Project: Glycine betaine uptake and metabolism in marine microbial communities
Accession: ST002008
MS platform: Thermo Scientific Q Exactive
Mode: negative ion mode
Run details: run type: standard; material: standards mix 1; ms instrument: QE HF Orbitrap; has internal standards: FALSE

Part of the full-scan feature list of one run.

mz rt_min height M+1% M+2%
129.055 1.91 1.3e5 - -
546.825 1.91 1.3e5 - -
227.202 1.94 1.8e5 - -
323.063 1.94 1.7e5 - -
101.023 1.94 1.5e5 - -
228.111 1.95 2.2e5 - -
293.176 1.97 3.6e5 - -
344.980 1.97 1.4e5 - -
123.901 2.00 7.5e4 - -
117.018 2.02 1.8e5 - -
143.915 2.02 1.8e5 - -
115.003 2.02 1.2e5 - -
61.010 2.03 1.6e5 - -
87.008 2.03 1.5e5 - -
61.005 2.05 3.5e5 - -
60.979 2.05 2.7e5 - -
244.875 2.05 1.2e5 - -
138.019 2.07 1.2e5 - -
199.170 2.08 2.7e5 - -
154.087 2.08 1.5e5 - -
60.967 2.10 5.5e5 - -
61.005 2.10 3.4e5 - -
214.081 2.10 1.2e5 - -
61.017 2.12 6.6e5 - -
165.040 2.12 4.3e5 - -
60.870 2.16 6.7e5 - -
228.108 2.16 1.7e5 - -
129.055 2.16 1.1e5 - -
102.055 2.18 9.5e4 - -
74.993 2.19 1.3e5 - -
132.056 2.21 6.8e5 - -
91.029 2.21 6.4e5 - -
65.013 2.21 4.8e5 - -
92.024 2.21 4.8e5 - -
82.029 2.21 3.1e5 - -
81.045 2.21 3.1e5 - -
68.013 2.21 2.9e5 - -
163.062 2.21 2.7e5 - -
148.051 2.21 2.6e5 - -
171.067 2.21 2.3e5 - -
